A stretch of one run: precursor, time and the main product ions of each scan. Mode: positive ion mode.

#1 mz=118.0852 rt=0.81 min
m/z	118.1202	118.0866
I	0.20	1.00

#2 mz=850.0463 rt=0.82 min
m/z	850.0508	809.0081	807.9982	675.9824	655.9727	636.0020	523.9462	471.9649	431.9442	391.9249	339.9354	319.9292	248.9118	212.9181
I	0.33	0.21	1.00	0.14	0.08	0.04	0.04	0.04	0.06	0.04	0.05	0.04	0.04	0.04

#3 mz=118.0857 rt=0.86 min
m/z	118.0863	95.0169
I	1.00	0.20

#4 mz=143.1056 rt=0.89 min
m/z	143.1047	125.0939	120.0259	119.0584	113.9686	107.0826	84.0437
I	1.00	0.49	0.16	0.10	0.11	0.14	0.27

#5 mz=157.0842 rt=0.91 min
m/z	157.0832	128.0188	125.0037	115.0205
I	1.00	0.16	0.19	0.12

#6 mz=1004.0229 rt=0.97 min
m/z	945.9769	945.0059	944.9618	943.9868	943.7163	922.0141	789.9791	743.1789	595.0812	585.0640	501.8194	500.8531	446.0437	183.0987
I	0.13	0.34	0.11	1.00	0.10	0.11	0.14	0.10	0.07	0.08	0.12	0.09	0.11	0.12

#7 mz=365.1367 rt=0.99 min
m/z	365.1389	342.1708	297.1772	275.0190	247.1246	183.9139
I	1.00	0.10	0.05	0.08	0.08	0.03

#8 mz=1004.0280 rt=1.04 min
m/z	944.9870	943.9987	939.9395	921.9534	882.9788	777.9493	654.8334	637.0582	527.8987	510.9198	440.0035	392.9882	389.9418	313.0643
I	0.19	1.00	0.05	0.06	0.06	0.06	0.08	0.06	0.07	0.06	0.05	0.07	0.09	0.04

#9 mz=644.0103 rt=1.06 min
m/z	644.0149	637.8137	576.8680	537.1070	485.3630	415.9269	349.0872	241.1060	189.0548	151.0669	148.1229	144.1081
I	1.00	0.07	0.10	0.09	0.13	0.14	0.09	0.22	0.15	0.17	0.05	0.14

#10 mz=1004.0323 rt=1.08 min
m/z	945.1553	945.0399	944.9943	944.9556	943.9886	924.0370	790.0087	769.9844	674.8431	569.1156	517.0275	472.2340	325.0927	199.0958
I	0.07	0.05	0.12	0.11	1.00	0.04	0.04	0.05	0.06	0.05	0.07	0.05	0.06	0.08

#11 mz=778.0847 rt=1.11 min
m/z	736.0348	698.7270	694.9982	693.9918	659.3839	586.7437	561.9796	518.7870	499.9994	449.9760	443.0219	436.9388	400.9739	317.9371
I	0.44	0.09	0.34	1.00	0.16	0.11	0.14	0.08	0.16	0.21	0.12	0.18	0.21	0.18

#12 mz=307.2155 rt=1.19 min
m/z	307.2120	290.1415	286.7971	286.0457	283.1181	225.1090	223.1009	215.1889	172.0183	171.0159	139.0220	127.0337	121.0143	105.0672
I	1.00	0.17	0.09	0.11	0.10	0.16	0.17	0.15	0.20	0.16	0.12	0.13	0.05	0.15

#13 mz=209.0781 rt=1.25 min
m/z	209.0798	125.9835
I	1.00	0.19

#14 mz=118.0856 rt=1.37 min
m/z	118.0866	115.0727
I	1.00	0.11

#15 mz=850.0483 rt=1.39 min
m/z	850.0413	809.0018	808.0038	696.9986	676.9905	675.9904	655.9622	583.9715	563.9598	319.9272	299.9259	248.9200	227.9308	175.9903
I	0.24	0.34	1.00	0.07	0.07	0.11	0.07	0.07	0.05	0.05	0.06	0.07	0.09	0.07

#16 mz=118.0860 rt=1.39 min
m/z	118.1191	118.0850
I	0.20	1.00

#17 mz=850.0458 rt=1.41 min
m/z	850.0488	809.0032	808.0046	675.9808	642.1075	563.9753	543.9552	523.9649	452.9333	359.9502	319.9312	247.9038	236.9622	227.9243
I	0.33	0.25	1.00	0.18	0.04	0.09	0.04	0.04	0.05	0.11	0.12	0.05	0.08	0.07

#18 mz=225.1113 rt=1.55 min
m/z	207.1096	202.9802	183.0932	182.9629	167.0706	159.9756	154.9921	111.1157	99.0457
I	0.79	0.63	0.38	0.57	0.86	1.00	0.46	0.73	0.69

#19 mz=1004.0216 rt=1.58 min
m/z	945.9850	945.0057	944.9543	943.9908	902.0054	767.9644	759.1226	673.0244	616.0676	534.8867	436.8285	434.9651	410.8095	80.9446
I	0.14	0.24	0.05	1.00	0.07	0.06	0.04	0.06	0.04	0.05	0.13	0.06	0.05	0.08

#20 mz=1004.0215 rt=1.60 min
m/z	950.8528	944.9775	944.2584	944.0057	921.9946	902.0380	845.9628	597.7584	413.2661	383.1136	317.2049	181.0868	86.0577	84.0827
I	0.06	0.14	0.13	1.00	0.06	0.03	0.06	0.05	0.17	0.18	0.08	0.13	0.13	0.14

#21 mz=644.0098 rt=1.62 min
m/z	644.0135	588.8035	586.9777	520.2152	483.0447	403.2246	391.0211	384.6966	329.1690	329.1341	313.1986	301.0210	276.9330	214.0449
I	1.00	0.09	0.13	0.10	0.07	0.11	0.08	0.11	0.12	0.06	0.18	0.10	0.07	0.13

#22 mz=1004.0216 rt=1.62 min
m/z	956.1855	944.9857	943.9811	922.0200	902.0085	892.2682	881.9699	734.8848	724.8683	693.9356	692.1215	673.0724	602.9267	413.1297
I	0.07	0.22	1.00	0.07	0.07	0.08	0.08	0.09	0.08	0.08	0.07	0.07	0.10	0.09

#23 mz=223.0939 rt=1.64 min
m/z	223.0969	207.1393	176.0662	160.9092	159.9693	142.1841	141.9555	95.0451
I	1.00	0.06	0.11	0.02	0.40	0.04	0.05	0.13

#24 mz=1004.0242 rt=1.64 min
m/z	945.9996	945.0059	943.9795	789.9904	765.3318	649.8403	625.7196	619.0184	597.8718	327.0765	86.0981	83.0665	80.9501
I	0.06	0.20	1.00	0.08	0.04	0.12	0.07	0.04	0.07	0.04	0.16	0.18	0.10

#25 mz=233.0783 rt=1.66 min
m/z	231.1210	217.1008	215.1244	208.9790	205.0391	155.0646	138.0977
I	0.72	0.55	0.15	0.61	0.64	1.00	0.84

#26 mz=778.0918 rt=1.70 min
m/z	778.0842	736.0509	694.9990	693.9902	646.9008	561.9762	469.9655	439.2579	429.9558	399.9681	215.9680	173.0130
I	0.64	0.28	0.12	1.00	0.09	0.17	0.07	0.08	0.13	0.11	0.08	0.12

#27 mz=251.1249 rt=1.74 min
m/z	245.9607	235.0904	232.9808	182.0835	173.0917	145.0975	133.9659
I	0.41	1.00	0.39	0.40	0.52	0.42	0.26

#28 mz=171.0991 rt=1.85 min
m/z	171.0967	171.0607	170.0979	170.0486
I	1.00	0.17	0.03	0.18

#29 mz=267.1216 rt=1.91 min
m/z	267.1188	259.0021	243.1054	233.2335	228.0324	217.9738	173.0930	156.9883
I	1.00	0.13	0.11	0.10	0.09	0.13	0.11	0.17

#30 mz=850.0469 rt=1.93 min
m/z	850.0433	810.0066	809.0110	807.9988	695.9869	675.9767	583.9800	563.9554	431.9510	390.9777	338.9540	246.9265	245.9304	227.9281
I	0.27	0.07	0.26	1.00	0.05	0.19	0.06	0.07	0.06	0.05	0.06	0.07	0.08	0.06

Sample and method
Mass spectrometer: maXis
Study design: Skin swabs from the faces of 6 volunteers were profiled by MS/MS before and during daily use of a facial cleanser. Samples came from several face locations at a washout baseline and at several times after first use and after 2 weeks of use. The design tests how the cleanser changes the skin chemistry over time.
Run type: blank
Title: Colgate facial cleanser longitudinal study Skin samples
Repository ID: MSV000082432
